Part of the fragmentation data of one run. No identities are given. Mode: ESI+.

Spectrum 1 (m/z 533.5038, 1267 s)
280.2486:100 254.1956:48 263.2210:12 245.2574:5 515.5297:4 516.6027:3

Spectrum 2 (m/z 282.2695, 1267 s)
265.2743:100 247.2692:37 264.3175:10 245.2664:4 246.2573:4

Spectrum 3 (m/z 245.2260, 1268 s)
176.1049:100 162.0903:77 190.1326:70 175.1171:64 161.1060:63 164.1913:44 147.0832:41 148.0708:37 189.1342:36 163.1012:32 150.1323:32 133.0353:31 218.2626:31 149.0999:29 204.2320:27 134.0447:26 121.0634:26 135.0869:22

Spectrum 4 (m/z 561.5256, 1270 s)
281.2052:100 280.2050:53 282.1886:50 264.2554:13 263.2208:8 265.1942:7 246.1769:7 245.1603:4 247.2396:3

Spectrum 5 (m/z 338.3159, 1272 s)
320.2678:100 321.3474:75 253.8474:30 296.3425:27 212.1859:23 282.2654:21 242.1985:20 224.1089:15 240.1682:14 268.1988:12 226.0782:12 277.3152:11 292.2240:9 251.2096:9 219.2214:9 280.3348:8 112.9484:8 199.0938:7

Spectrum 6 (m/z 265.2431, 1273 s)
247.2503:100 246.2650:82 265.2465:22 124.1538:14 164.1501:14 123.0741:13 109.0719:13 150.0834:13 151.1506:12 165.1466:12 137.0674:12 95.0651:11 166.1948:11 138.0794:10 110.1028:10 149.1952:10 163.1129:10 81.0238:9

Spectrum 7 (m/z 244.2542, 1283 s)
175.1592:100 161.1715:80 147.0895:66 189.1649:64 149.1129:53 133.0097:39 163.0765:38 135.1022:38 203.1206:32 121.0599:29 217.2308:29 151.1500:16 123.0953:15 109.0438:14 137.1181:12 119.0656:10 81.0854:9 177.1917:8

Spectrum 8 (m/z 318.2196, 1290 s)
300.2403:100 301.2081:81 283.3419:21 282.3105:14 262.1497:14 276.1421:13 192.1789:12 286.2249:11 291.1811:11 189.1093:10 222.1314:10 208.9514:10 267.0979:8 259.2015:7 243.0929:7 210.2667:7 258.2139:6 250.1596:5

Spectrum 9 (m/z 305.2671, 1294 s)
288.2163:100 287.2531:19 270.1995:19 204.1393:6 259.2309:3 189.1916:3 203.1370:2 190.1299:2 164.0766:2 163.1078:2

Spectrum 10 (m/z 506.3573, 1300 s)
488.3759:100 240.0920:86 365.2580:82 489.4730:34 446.4184:23 424.3170:19 447.3757:17 180.9417:16 198.9230:15 104.0598:12 497.8568:11 460.5529:10 184.0734:10 463.3366:10 252.1233:9 124.9688:8 476.3715:8 444.6669:6

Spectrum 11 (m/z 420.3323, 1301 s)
266.2843:100 171.1381:28

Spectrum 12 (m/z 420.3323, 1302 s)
403.2838:100 266.2679:53 171.0825:40 420.3330:27 267.2270:2

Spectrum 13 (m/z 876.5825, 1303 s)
439.3043:100 438.3158:93 691.7167:18 420.3239:10 597.6614:10 791.8515:7 818.8012:7 858.6278:6 860.5081:6 562.2936:5 440.1613:4 859.6724:4 421.4813:4 789.7928:3 266.2403:3 267.2162:3 815.5631:3 816.5564:3

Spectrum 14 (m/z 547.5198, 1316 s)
280.1599:100 268.1585:34 530.4560:11 263.2664:11 461.3604:8 443.2695:7 245.1468:6 529.5563:5

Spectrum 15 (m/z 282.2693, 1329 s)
265.2607:100 247.2303:38 264.2738:15 246.2512:5 245.2340:4

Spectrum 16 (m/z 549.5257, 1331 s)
281.2430:100 282.2392:55 280.2414:50 269.2499:35 268.3287:18 270.2316:17 531.5067:11 264.2959:10 263.2672:7 532.4494:6 489.2924:5 265.2575:5 246.2769:5 486.2919:3 247.2320:3 444.3596:3 462.4154:2

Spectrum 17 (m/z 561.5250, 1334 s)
281.2093:100 280.2517:61 282.2298:58 544.6071:19 543.5009:11 264.2191:11 246.2347:8 265.2525:7 263.2399:6 461.4328:5 294.1780:4 247.2483:4 427.3666:3 245.2306:3 526.5282:3 501.4196:3 517.4454:2 390.4479:2

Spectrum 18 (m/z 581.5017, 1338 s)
563.5457:100 441.2524:81 564.4196:74 449.3479:46 442.0334:41 302.2831:40 524.3604:33 521.5200:33 447.5332:29 497.4021:28 301.1956:27 525.4175:27 522.5353:25 536.5367:22 448.3383:21 493.4856:20 547.8209:20 433.5072:19

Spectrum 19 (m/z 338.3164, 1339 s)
320.3300:100 321.3064:58 254.1389:31 226.1071:14 296.2307:13 278.3296:12 336.2008:11 282.3311:11 302.2992:10 211.8389:10 217.0958:9 242.1410:9 268.2577:9 135.1011:9 280.7483:8 265.3136:8 204.1836:8 318.2754:8

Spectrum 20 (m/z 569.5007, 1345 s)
551.5693:100 552.4522:59 483.3330:39 465.3617:37 553.5697:28 527.2236:26 509.3419:26 561.1995:25 286.3544:24 434.7704:21 302.1982:21 303.2085:20 430.9932:19 429.4581:19 468.3787:17 511.3461:16 537.4355:15 299.3036:14

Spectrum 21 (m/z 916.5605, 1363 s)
581.2429:100 637.3058:27 525.1804:25 393.0865:8 337.0240:3 469.1168:2

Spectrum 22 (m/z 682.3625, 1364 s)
581.2431:100 637.3060:51 525.1804:16 393.0866:3

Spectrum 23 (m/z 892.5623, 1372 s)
581.2431:100 637.3060:31 525.1808:22 256.2636:13 393.0867:6 337.0239:2

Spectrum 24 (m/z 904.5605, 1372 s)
581.2429:100 525.1802:53 393.0865:28 337.0239:19 469.1185:9 637.3063:8 239.0468:3 147.1168:3

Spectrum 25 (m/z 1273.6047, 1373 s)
581.2421:100 525.1863:20 637.3022:13 393.0844:10 380.3885:7 330.3550:7 526.1544:7 227.1069:7 469.1093:6 438.4088:6 206.9955:6 144.1754:6 232.8357:6 703.6183:6 190.1871:6 196.7896:6 121.0604:6 527.1579:6

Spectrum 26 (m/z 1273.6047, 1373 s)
637.3725:100 581.2946:42 525.2401:14 469.1360:3

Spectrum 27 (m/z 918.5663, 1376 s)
582.2457:100 583.2486:82 581.2432:40 639.3116:33 638.3095:31 526.1833:23 527.1859:15 525.1796:13 637.3047:8 393.0866:7 394.0892:5 470.1228:2

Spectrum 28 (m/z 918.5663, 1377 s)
639.3127:100 638.3678:95 637.3892:29 280.2000:6 281.2026:5 582.2524:3 583.2631:3 639.9835:3

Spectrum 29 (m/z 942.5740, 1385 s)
581.2427:100 637.3057:30 525.1805:24 393.0865:7 337.0248:2

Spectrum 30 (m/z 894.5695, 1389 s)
639.3271:100 638.3837:85 637.4208:23 583.3102:2 582.3610:2

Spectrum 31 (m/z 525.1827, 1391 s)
469.1194:100 525.1823:99 239.0477:50 337.0250:23 470.1226:21 413.0565:20 141.0705:14 227.0479:12 393.0880:8 283.1105:8 159.0811:5 240.0511:5 295.1105:5 169.0768:5 175.0162:3 414.0598:3 313.1211:3 338.0283:3

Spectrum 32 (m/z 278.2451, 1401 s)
261.1764:100 278.2427:53 243.1718:43 260.2002:15 163.0440:7 177.1152:6 151.0652:3 182.1059:3 196.1935:3 222.0968:3 208.1431:3 123.0670:3 168.1122:3 170.0920:3 156.1246:2 166.1505:2 184.1659:2 137.0732:2

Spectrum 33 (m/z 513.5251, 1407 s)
257.2674:100 256.2635:56 258.2701:53 272.2705:2 390.0874:2 146.8256:2 174.2157:2 197.8436:2

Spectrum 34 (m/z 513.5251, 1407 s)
257.2574:100 258.2430:53 256.2722:51

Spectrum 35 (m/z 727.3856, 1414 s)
669.3501:100 600.1347:22 709.5670:19 629.7494:11 719.0560:7 642.4588:4 565.4084:4 700.3986:4 629.1321:3 653.4275:3 219.1261:3 640.0254:3 667.4382:2 351.7071:2 645.4352:2 684.4903:2 650.4597:2 350.2050:2

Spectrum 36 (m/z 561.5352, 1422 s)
306.2477:100 434.4555:20 543.5760:18 503.3962:16 289.2708:14 544.6403:13 256.2298:12 294.2504:9 271.2059:8 461.3500:8 433.8271:6 473.4636:5 208.1430:3 413.4385:3 280.2791:3 352.4116:3 516.5608:3 341.4079:2

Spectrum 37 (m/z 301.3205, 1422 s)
283.3492:100 284.3292:33 273.2932:15 240.2849:14 269.2253:11 285.1873:9 203.1366:8 239.2549:7 161.1720:6 272.2699:6 173.2030:5 159.0447:5 265.2017:5 241.1918:5 183.2067:5 133.0393:4 231.2594:4 217.1920:4

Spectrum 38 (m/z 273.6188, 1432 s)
196.1122:100 147.8936:20 117.0711:19 235.2793:18 223.1292:17 116.8404:16 158.0665:16 127.1400:16 201.1610:15

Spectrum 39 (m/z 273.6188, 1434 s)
255.2719:100 257.2004:75 245.2183:32 256.1829:28 149.0689:26 217.1456:20 201.2301:19 231.1235:18 213.1606:18 239.2458:16 203.1848:14 218.2637:12 165.1732:12 175.1213:11 163.1393:8 215.1902:8 151.1670:7 185.0439:6

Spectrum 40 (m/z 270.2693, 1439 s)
253.2102:100 235.2666:26 252.2883:16 217.2135:9 251.2849:5 207.0414:3 158.0875:3 125.0257:3

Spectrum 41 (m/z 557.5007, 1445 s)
290.1852:100 548.9260:19 540.5062:15 539.4501:12 497.4981:5 522.4882:3 521.6046:3 302.2964:3 495.2314:2 541.4218:2

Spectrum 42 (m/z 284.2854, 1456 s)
267.2378:100 249.2307:52 266.2590:21 248.2418:13 247.2462:7 228.2863:3 164.1606:2 214.2418:2

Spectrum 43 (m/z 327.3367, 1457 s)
98.9839:100 308.3720:21 296.2859:20 103.9796:20 166.9974:20 101.0171:19 120.1298:19 325.1286:19 147.1095:17

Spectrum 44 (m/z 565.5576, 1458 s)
283.2719:100 284.2505:54 282.2827:52 266.3175:3

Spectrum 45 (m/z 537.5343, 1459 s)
256.2636:100 282.0521:20 281.0516:18 282.2798:13 300.0573:13 299.0589:13 416.0371:13 149.0454:12 405.3306:11 448.0756:11 273.9404:7 112.9067:7 222.0648:6 147.9590:6 130.9342:6 179.2317:6

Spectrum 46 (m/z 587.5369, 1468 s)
306.2174:100 282.2659:46 569.2463:33 289.2581:25 305.2087:14 527.4750:11 489.3695:9 483.3912:8 271.2706:8 530.4560:7 513.2781:7 531.4388:6 304.3298:6 475.3398:5 447.4213:5 499.3146:5 290.3182:5 419.2938:5

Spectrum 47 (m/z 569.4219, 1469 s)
288.2688:100 551.4152:30 552.4014:16 215.1066:12 509.5334:10 429.3971:9 285.2351:8 286.3295:7 283.2964:7 381.2675:6 287.2665:6 290.1654:5 533.5182:5 496.7683:5 495.5393:5 467.5204:5 284.2969:4 473.5349:4

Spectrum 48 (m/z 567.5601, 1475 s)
284.3004:100 283.3091:97 285.3463:73 549.4637:71 495.4557:64 507.4859:41 423.5103:24 282.2895:23 426.7102:14 550.5903:13 479.3971:10 481.8501:9 509.4798:9 477.5529:8 518.3224:7 493.5198:7 451.5081:6 511.4494:5

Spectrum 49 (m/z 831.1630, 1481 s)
813.6945:100 812.4824:28 795.3942:22 550.3442:20 690.8077:12 821.0612:10 657.4654:10 771.8083:9 548.6747:9 767.7184:8 801.4120:8 184.2088:8 789.5999:8 769.5970:8 671.2278:8 757.7533:7 493.5399:7 431.6968:7

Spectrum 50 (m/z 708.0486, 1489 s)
689.6727:100 690.5776:61 427.2341:58 588.5634:47 678.4697:42 426.1226:33 568.0837:29 633.5170:26 441.2291:26 645.9078:26 413.3175:25 691.4617:24 609.9565:22 644.6071:21 664.5729:21 184.0272:20 520.2548:20 575.5276:19

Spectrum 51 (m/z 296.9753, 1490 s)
280.2421:100 279.2553:46 262.3311:10 263.3256:7 261.2411:4 219.1343:4 171.1214:3 265.3062:3 281.1639:3 193.1177:3 255.2257:3 252.2520:2 181.1333:2 184.1138:2 185.1761:2 135.0953:2 239.1379:2

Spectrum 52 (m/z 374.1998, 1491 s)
358.1135:100 356.4041:51 357.3142:33 319.1876:11 193.8843:8 315.3043:7 255.2729:6 317.3145:6 343.8767:5 316.2680:5 330.2479:5 203.1378:5 227.1880:5 347.3492:4 338.3129:4 296.2493:4 331.9415:3 342.2229:3

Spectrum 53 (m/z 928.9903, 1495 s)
647.5704:100 743.8162:90 911.5560:46 910.6836:27 869.7031:25 655.4990:22 646.5211:21 827.4644:19 549.6511:18 491.2922:16 669.5718:16 756.5244:15 788.9753:15 831.9318:14 673.1008:14 658.6801:14 668.7548:14 799.6390:13

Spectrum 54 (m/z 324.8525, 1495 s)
109.1016:100 137.1327:79 95.0854:76 149.1324:59 108.1258:55 294.1876:52 97.1010:50 251.7945:49 200.2404:49 248.3015:47 225.7929:47 153.1274:47 99.0106:44 133.8520:43 135.1160:43 132.9353:42 123.9956:41 134.8687:40

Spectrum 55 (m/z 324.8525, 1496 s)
307.3252:100 279.2414:19 306.2510:17 289.2808:11 308.3160:9 151.0267:6 267.2705:6 237.2394:5 282.3122:5 212.2356:5 247.2207:4 207.1481:4 83.0993:4 265.2845:4 295.3039:4 253.1727:4 240.2588:4 193.1228:4

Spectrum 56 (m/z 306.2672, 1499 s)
289.2827:100 271.2952:38 288.3280:13 191.1915:8 151.0806:5 166.0534:5 205.1924:5 156.1681:4

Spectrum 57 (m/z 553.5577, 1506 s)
271.2825:100 270.2793:55 272.2852:41 283.2831:38 282.2796:19 284.2854:14 335.1918:10 468.1778:9 266.2581:7 393.6822:7 396.2368:6 352.1708:6 445.2093:6 114.0503:6 123.0992:6 133.0454:6 202.0708:5

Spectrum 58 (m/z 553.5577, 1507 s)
283.2830:100 284.2736:53 271.2887:51 282.2979:48 270.2761:29 272.2888:26 266.2632:3 535.4537:2

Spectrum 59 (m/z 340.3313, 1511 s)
312.3266:100 128.9532:95 322.3089:93 186.0223:91 172.0057:70 200.0368:68 266.2574:57 248.2441:53 95.0853:47 121.1010:44 111.9769:40 109.1020:39

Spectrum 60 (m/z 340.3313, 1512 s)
266.3172:100 323.3146:91 298.2912:65 200.0698:35 296.2789:34 209.1414:30 95.0907:26 294.1998:24 283.3381:23 268.3298:22 282.3469:22 137.1320:21 123.1122:20 287.3253:18 265.2710:17 325.2774:17 97.0515:17 270.3289:16

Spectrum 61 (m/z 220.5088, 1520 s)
203.2033:100 164.1294:41 137.0682:40 151.0936:33 122.1233:30 185.0240:21 135.1120:21 136.1112:21 149.1394:20 193.0712:16 165.1368:15 178.1648:12 143.0709:10 133.1601:10 121.1605:9 205.2549:9 163.0949:9 95.0024:8

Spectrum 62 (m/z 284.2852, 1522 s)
267.2639:100 249.2519:52 266.2773:15 248.2831:8 247.2688:5 200.1998:2

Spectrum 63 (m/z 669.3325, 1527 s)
369.1827:100 613.2686:64 557.2061:52 313.1198:37 181.0260:28 669.3286:23 283.1102:13 245.0930:6 189.0311:6 227.0481:4 501.1382:3 327.1359:2

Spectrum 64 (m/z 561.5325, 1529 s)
544.5746:100 280.2174:67 282.3073:26 526.5698:22 543.5159:20 292.2167:19 263.2682:9 527.5219:9 545.5558:5 501.5081:5 279.2969:5 421.5062:4 487.3772:4 461.4586:4 474.4509:3 503.4861:3 525.5791:3 443.2624:3

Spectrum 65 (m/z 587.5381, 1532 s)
531.3176:100 569.4836:87 570.5059:62 306.2896:52 446.4753:48 282.2423:32 530.4417:23 532.2037:22 425.3483:17 447.4215:16 452.7041:16 489.2737:15 499.3563:14 545.5697:14 527.4972:12 342.3501:11 488.5416:11 370.1929:10

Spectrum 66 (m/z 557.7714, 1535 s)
540.4518:100 539.5899:43 497.3725:29 541.4725:23 483.3504:16 514.4320:16 529.9702:13 425.3494:12 522.5192:12 367.1850:11 311.2246:11 472.2399:10 469.3575:10 523.4753:10 470.4503:10 443.4141:9 477.3540:9 495.2839:9

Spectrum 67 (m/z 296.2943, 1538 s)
296.2921:100 279.2094:61 265.2417:28 247.2154:27 184.1306:13 142.1260:11 198.1347:11 212.1558:11 226.1877:11 156.0580:11 170.0923:10 240.2207:9 128.0411:9 278.1962:9 261.1766:8 114.0101:5 243.2719:3 163.1583:3

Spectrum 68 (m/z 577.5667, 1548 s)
296.2583:100 559.5242:79 560.5197:48 308.3683:45 517.5471:17 282.3383:12 568.9775:11 360.2289:9 270.2977:8 291.2769:8 503.4127:6 265.2939:6 542.5600:6 239.1918:5 298.3140:5 515.7308:5 561.4816:5 489.3129:4

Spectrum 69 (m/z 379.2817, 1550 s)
361.4323:100 320.3186:27 362.3248:14 323.2556:12 343.3284:12 321.2133:9 319.2662:8 337.3919:8 165.1559:7 221.2385:7 281.1688:5 305.3072:5 295.2946:5 291.1865:4 137.0498:4 110.9636:4 279.1923:4 333.2939:4

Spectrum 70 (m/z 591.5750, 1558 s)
573.5441:100 309.3550:86 310.3293:53 574.5154:43 308.3427:43 283.3434:32 531.4570:22 282.3274:14 284.3364:11 556.5468:9 533.4260:9 451.3803:8 532.4207:7 291.2722:7 506.2180:7 517.3586:7 321.1806:7 529.4673:6

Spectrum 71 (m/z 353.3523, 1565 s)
335.3371:100 353.3568:63 281.2515:20 317.3512:15 326.3464:14 283.3471:13 151.1489:13 293.3225:12 165.0800:11 95.0983:10 309.3848:9 137.0846:9 123.1113:8 97.0595:8 191.2124:8 307.3218:7 336.4077:6 297.3593:6

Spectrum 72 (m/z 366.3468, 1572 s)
348.3299:100 349.3817:46 310.3460:24 212.1847:19 306.3331:13 282.2063:12 268.2569:12 330.3702:12 338.3478:10 226.2710:10 240.2352:10 250.2559:8 198.8833:8 307.2305:8 296.2780:7 293.2664:6 224.2180:6 123.0760:5

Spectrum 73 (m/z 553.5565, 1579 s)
283.2643:100 284.3303:69 271.2620:54 282.2780:48 270.2791:44 272.2513:18 535.6088:6 536.6316:3 495.4068:3 468.3582:3 547.6296:3 265.2174:2 544.9872:2 451.4070:2

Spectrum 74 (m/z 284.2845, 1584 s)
267.2333:100 249.2295:50 266.2259:25 248.2404:12 247.2318:6 214.2064:2 185.1673:2 213.1645:2

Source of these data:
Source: Homo sapiens
MS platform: LTQ Orbitrap Velos
Method: lipidomics, positive mode
Material: Calu-3 2B4 cells
Time: 7 hours
Treatment: MERS-CoV delta35 mutant infection
Project: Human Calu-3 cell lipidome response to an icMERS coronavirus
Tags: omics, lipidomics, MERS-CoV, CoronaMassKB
